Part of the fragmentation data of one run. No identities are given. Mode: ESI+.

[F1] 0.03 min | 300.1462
m/z, abundance
95.0844, 15
125.1485, 12
126.0895, 3
156.1051, 17
169.0237, 4
204.1998, 7
225.2603, 12
228.2128, 27
273.2739, 11
282.2969, 61
283.1582, 100

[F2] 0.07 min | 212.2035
m/z, abundance
86.0701, 100
136.1814, 13
138.1783, 23
140.0734, 10
141.1564, 41
152.1528, 62
167.1768, 4
179.2212, 20
180.0903, 6
194.1535, 24

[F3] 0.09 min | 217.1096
m/z, abundance
130.0504, 9
143.1434, 7
155.0912, 100
157.1028, 3
161.0165, 6
173.2070, 88
199.1293, 83

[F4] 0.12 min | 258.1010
m/z, abundance
115.9207, 2
128.0220, 2
179.7982, 2
196.2246, 2
199.0151, 2
258.0974, 100

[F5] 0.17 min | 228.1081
m/z, abundance
121.9694, 3
159.1141, 3
205.2163, 3
228.1064, 100

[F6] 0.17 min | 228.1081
m/z, abundance
85.1009, 8
128.1640, 3
141.1848, 6
143.1162, 14
169.1986, 49
170.1809, 14
175.1581, 6
182.2068, 5
211.2372, 100

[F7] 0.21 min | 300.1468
m/z, abundance
74.0699, 8
123.0109, 3
124.1345, 10
167.1160, 4
179.1746, 10
209.2687, 19
225.1727, 9
240.0922, 4
241.2046, 4
242.2756, 5
282.0008, 77
283.2193, 100

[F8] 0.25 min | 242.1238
m/z, abundance
112.0254, 7
124.9191, 4
142.1410, 34
144.1689, 4
182.2360, 11
207.1805, 11
224.1395, 100
225.1985, 45
225.9396, 4

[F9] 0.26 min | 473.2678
m/z, abundance
129.0036, 45
131.0004, 52
246.2692, 14
253.1484, 47
255.1293, 30
267.1854, 15
281.1294, 39
303.1079, 47
330.3650, 63
341.3771, 12
343.1995, 24
371.0702, 10
375.2586, 38
381.2946, 32
385.2426, 4
386.2589, 8
388.0796, 82
388.9229, 23
391.1120, 100
397.1372, 18
404.8457, 54
408.8410, 56
413.2286, 14
427.2902, 10
438.1031, 37
445.1325, 54
454.3912, 21
455.3861, 16
461.7486, 54

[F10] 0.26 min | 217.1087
m/z, abundance
111.1445, 29
143.1575, 5
155.1555, 100
158.0696, 15
173.2058, 73
175.8692, 10
199.1696, 88

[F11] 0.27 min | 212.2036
m/z, abundance
128.1386, 9
136.1505, 79
141.1018, 10
152.1369, 100
153.1706, 42
179.1125, 30
180.2062, 5
194.0410, 33

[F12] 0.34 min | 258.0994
m/z, abundance
168.8730, 2
197.8512, 2
258.0975, 100

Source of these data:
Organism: Homo sapiens
Mass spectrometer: LTQ Orbitrap Velos
Run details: strain: HEK293T; material: cells; time: 48 h; treatment: viral protein NSP8 plasmid
Dataset: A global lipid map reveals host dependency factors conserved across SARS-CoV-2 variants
